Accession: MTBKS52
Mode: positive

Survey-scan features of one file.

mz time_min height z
441.313 17.29 3.8e1 -
655.599 17.29 3.7e1 -
583.600 17.29 3.2e1 -
498.502 17.29 3.1e1 -
541.438 17.29 1.7e1 -
675.650 17.30 4.6e1 -
466.432 17.30 3.1e1 -
555.579 17.30 3.0e1 -
514.524 17.30 2.1e1 -
649.638 17.31 5.9e1 -
718.701 17.31 5.4e1 -
694.503 17.31 4.7e1 -
551.526 17.31 4.7e1 -
452.412 17.31 2.4e1 -
577.551 17.32 5.7e1 -
547.497 17.32 4.3e1 -
671.620 17.32 4.1e1 -
726.689 17.32 3.7e1 -
570.479 17.32 3.4e1 -
728.691 17.32 3.3e1 -
493.455 17.32 2.3e1 -
780.739 17.32 1.3e1 -
663.470 17.33 5.6e1 -
560.514 17.33 5.4e1 -
586.535 17.33 4.8e1 -
313.238 17.33 3.4e1 -
533.489 17.33 3.4e1 -
746.722 17.33 3.3e1 -
542.566 17.33 2.6e1 -
486.507 17.33 1.5e1 -
657.613 17.34 5.1e1 -
775.548 17.34 4.7e1 -
520.487 17.34 4.3e1 -
558.498 17.34 3.2e1 -
711.668 17.34 2.4e1 -
681.718 17.34 2.3e1 -
393.310 17.34 2.2e1 -
733.750 17.34 2.2e1 -
611.635 17.34 4.5e1 -
553.541 17.34 4.5e1 -
639.666 17.34 3.4e1 -
776.539 17.34 2.2e1 -
619.439 17.34 1.7e1 -
627.566 17.35 5.1e1 -
535.492 17.35 4.4e1 -
691.684 17.35 3.8e1 -
511.507 17.36 3.1e1 -
556.457 17.36 2.4e1 -
424.380 17.36 1.9e1 -
486.496 17.36 1.1e1 -
217.108 17.37 3.1e1 -
408.374 17.37 1.7e1 -
158.969 17.37 1.7e1 -
539.531 17.38 4.4e1 -
406.338 17.38 2.9e1 -
440.380 17.38 1.9e1 -
500.537 17.38 1.8e1 -
693.678 17.39 5.4e1 -
575.537 17.39 5.0e1 -
487.379 17.39 3.6e1 -
497.474 17.39 2.8e1 -
759.722 17.39 2.7e1 -
587.531 17.39 5.7e1 -
597.618 17.39 5.5e1 -
598.638 17.39 3.2e1 -
754.717 17.39 2.6e1 -
438.401 17.39 2.4e1 -
124.089 17.39 1.7e1 -
643.587 17.40 5.8e1 -
547.500 17.40 4.0e1 -
491.425 17.40 2.1e1 -
410.357 17.40 1.5e1 -
510.501 17.41 5.1e1 -
496.478 17.42 4.3e1 -
546.503 17.42 4.0e1 -
565.539 17.43 5.7e1 -
429.331 17.43 2.9e1 -
102.095 17.43 2.2e1 -
534.507 17.44 5.5e1 -
661.639 17.44 5.5e1 -
698.656 17.44 4.9e1 -
599.641 17.44 1.5e1 -
601.539 17.45 5.9e1 -
265.972 17.45 3.0e1 -
528.433 17.45 2.9e1 -
686.652 17.45 5.3e1 -
535.501 17.45 4.6e1 -
523.505 17.45 3.8e1 -
445.317 17.45 3.4e1 -
527.544 17.45 2.3e1 -
519.456 17.45 2.3e1 -
551.527 17.46 5.0e1 -
543.479 17.46 2.9e1 -
339.342 17.46 1.6e1 -
136.022 17.46 1.4e1 -
645.604 17.47 5.8e1 -
547.496 17.47 4.0e1 -
521.486 17.47 3.3e1 -
498.505 17.47 3.2e1 -
391.295 17.47 3.0e1 -
583.481 17.47 2.3e1 -
226.956 17.47 2.1e1 -
615.563 17.48 5.6e1 -
677.681 17.48 4.2e1 -
599.525 17.48 4.2e1 -
625.652 17.48 4.1e1 -
737.734 17.48 2.1e1 -
539.538 17.49 5.6e1 -
561.515 17.49 5.1e1 -
718.724 17.49 4.8e1 -
708.513 17.49 4.4e1 -
415.309 17.49 2.6e1 -
790.616 17.49 1.7e1 -
477.427 17.49 1.3e1 -
659.606 17.50 5.9e1 -
565.555 17.50 5.6e1 -
700.655 17.50 5.5e1 -
612.542 17.50 3.7e1 -
556.579 17.50 3.2e1 -
415.294 17.50 2.4e1 -
304.983 17.50 1.5e1 -
124.092 17.50 1.5e1 -
728.667 17.50 5.2e1 -
567.569 17.50 5.1e1 -
535.494 17.50 4.3e1 -
545.476 17.50 4.3e1 -
637.652 17.50 4.2e1 -
519.474 17.50 3.0e1 -
507.472 17.50 2.7e1 -
522.508 17.51 5.0e1 -
399.313 17.51 2.9e1 -
553.551 17.52 5.3e1 -
549.526 17.52 4.0e1 -
571.495 17.52 3.9e1 -
599.530 17.52 3.7e1 -
557.456 17.52 3.5e1 -
102.092 17.52 2.3e1 -
485.494 17.52 1.2e1 -
645.614 17.53 5.8e1 -
548.526 17.53 5.6e1 -
581.587 17.53 5.5e1 -
524.513 17.53 5.4e1 -
569.596 17.53 3.3e1 -
399.319 17.53 3.1e1 -
544.498 17.53 2.0e1 -
236.977 17.53 1.8e1 -
527.425 17.53 1.7e1 -
548.518 17.54 5.4e1 -
673.641 17.54 5.2e1 -
728.678 17.54 4.2e1 -
679.695 17.54 3.9e1 -
559.499 17.54 3.7e1 -
493.459 17.54 2.4e1 -
766.713 17.54 1.7e1 -
812.678 17.54 1.4e1 -
536.522 17.55 5.8e1 -
546.497 17.55 4.5e1 -
529.441 17.55 3.3e1 -
443.332 17.55 3.2e1 -
496.494 17.55 3.0e1 -
768.719 17.55 1.9e1 -
788.665 17.55 1.1e1 -
575.531 17.56 5.3e1 -
549.512 17.56 4.7e1 -
663.481 17.56 4.5e1 -
558.497 17.56 3.4e1 -
513.422 17.56 2.2e1 -
467.439 17.56 1.4e1 -
716.701 17.56 4.5e1 -
671.609 17.56 3.8e1 -
545.486 17.56 3.5e1 -
273.171 17.56 2.7e1 -
484.491 17.56 2.4e1 -
647.631 17.57 5.8e1 -
541.566 17.57 3.2e1 -
525.520 17.57 3.1e1 -
617.584 17.58 5.7e1 -
128.147 17.58 5.7e1 -
655.609 17.58 4.5e1 -
705.684 17.58 3.4e1 -
339.356 17.58 1.9e1 -
483.481 17.58 1.2e1 -
651.645 17.59 5.8e1 -
565.538 17.59 4.6e1 -
304.982 17.59 2.3e1 -
341.276 17.59 2.1e1 -
533.370 17.59 1.9e1 -
331.210 17.59 1.8e1 -
534.512 17.60 4.1e1 -
749.717 17.60 2.7e1 -
701.680 17.60 2.7e1 -
406.337 17.60 2.6e1 -
621.455 17.60 1.9e1 -
116.110 17.60 1.5e1 -
401.291 17.61 5.1e1 -
141.141 17.61 4.4e1 -
129.989 17.61 3.7e1 -
494.466 17.61 3.6e1 -
487.375 17.61 2.3e1 -
569.458 17.61 2.3e1 -
